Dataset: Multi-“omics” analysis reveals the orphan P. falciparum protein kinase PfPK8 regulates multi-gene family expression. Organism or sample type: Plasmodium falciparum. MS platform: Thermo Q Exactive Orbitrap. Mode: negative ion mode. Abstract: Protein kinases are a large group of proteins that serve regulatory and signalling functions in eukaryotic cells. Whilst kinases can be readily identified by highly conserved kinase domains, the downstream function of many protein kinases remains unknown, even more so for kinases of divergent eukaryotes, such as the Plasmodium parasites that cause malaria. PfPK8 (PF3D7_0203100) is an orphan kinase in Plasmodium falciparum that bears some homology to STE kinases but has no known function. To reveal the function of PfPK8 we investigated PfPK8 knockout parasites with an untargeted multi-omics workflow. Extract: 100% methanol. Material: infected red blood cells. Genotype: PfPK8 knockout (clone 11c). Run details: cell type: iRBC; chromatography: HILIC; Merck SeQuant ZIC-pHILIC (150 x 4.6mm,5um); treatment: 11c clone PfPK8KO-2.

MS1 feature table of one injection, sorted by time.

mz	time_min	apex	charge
157.087	25.98	4.6e4	-
898.211	25.99	5.9e4	-
792.242	25.99	4.7e4	2
112.996	26.01	1.6e5	-
1003.672	26.01	8.6e4	-
719.096	26.01	6.8e4	-
732.427	26.01	6.4e4	-
661.451	26.02	9.8e4	-
966.012	26.02	8.9e4	-
101.061	26.02	7.0e4	-
719.263	26.02	6.8e4	-
746.753	26.04	1.1e5	-
100.998	26.04	7.4e4	-
140.991	26.06	9.8e4	-
196.968	26.06	5.8e4	-
100.992	26.07	4.2e5	-
112.977	26.07	2.0e5	-
944.024	26.07	1.5e5	-
89.024	26.11	3.0e5	-
754.083	26.12	4.4e5	-
732.092	26.12	3.2e5	-
294.868	26.12	3.1e5	-
91.638	26.12	1.9e5	-
845.226	26.12	1.8e5	-
162.946	26.14	2.8e5	-
186.972	26.14	2.2e5	-
115.001	26.14	2.0e5	-
420.864	26.16	1.7e5	-
560.317	26.17	4.3e5	-
633.296	26.17	2.9e5	-
674.795	26.17	2.8e5	-
146.980	26.17	2.5e5	-
164.964	26.17	2.3e5	-
548.827	26.17	2.3e5	-
261.918	26.17	2.1e5	-
1142.617	26.17	1.8e5	-
100.218	26.17	8.0e4	-
91.022	26.17	7.4e4	-
400.812	26.19	4.3e5	-
897.706	26.19	4.2e5	-
122.980	26.19	4.1e5	-
100.995	26.19	4.0e5	-
128.981	26.19	4.0e5	-
91.638	26.19	2.7e5	-
813.734	26.19	2.4e5	-
454.352	26.19	2.0e5	-
580.814	26.19	1.9e5	-
760.753	26.21	4.1e5	-
515.851	26.21	3.8e5	-
294.860	26.21	3.4e5	-
886.726	26.21	3.3e5	-
749.762	26.21	2.9e5	-
780.755	26.21	2.8e5	-
168.962	26.21	2.8e5	-
188.911	26.21	2.8e5	-
864.726	26.21	2.7e5	-
758.760	26.21	2.7e5	-
860.048	26.21	2.5e5	-
822.753	26.21	2.0e5	-
506.802	26.21	1.4e5	-
739.762	26.21	1.3e5	-
100.974	26.21	1.2e5	-
242.947	26.21	1.0e5	-
206.925	26.21	9.9e4	-
689.449	26.21	8.8e4	-
236.960	26.21	8.0e4	-
303.909	26.22	4.4e5	-
970.683	26.22	4.1e5	-
767.414	26.22	3.7e5	-
652.789	26.22	3.6e5	-
537.833	26.22	3.5e5	-
643.797	26.22	3.2e5	-
707.770	26.22	3.1e5	-
468.855	26.22	2.9e5	-
866.715	26.22	2.3e5	-
258.942	26.22	2.1e5	-
895.368	26.22	2.0e5	-
145.984	26.22	1.6e5	-
792.244	26.22	1.2e5	-
218.950	26.22	9.1e4	-
1098.654	26.24	3.9e5	-
495.841	26.24	3.7e5	-
610.824	26.24	2.9e5	-
833.744	26.24	2.5e5	-
772.245	26.24	2.4e5	-
705.798	26.24	2.3e5	-
710.119	26.24	1.2e5	-
103.412	26.24	1.2e5	-
250.940	26.25	4.3e5	-
732.094	26.25	4.1e5	-
613.299	26.25	3.9e5	-
666.280	26.25	3.6e5	-
716.788	26.25	3.2e5	-
663.806	26.25	3.2e5	-
580.314	26.25	3.1e5	-
739.259	26.25	3.1e5	-
91.639	26.25	3.0e5	-
124.983	26.25	2.5e5	-
719.264	26.25	2.5e5	2
315.402	26.25	9.9e4	-
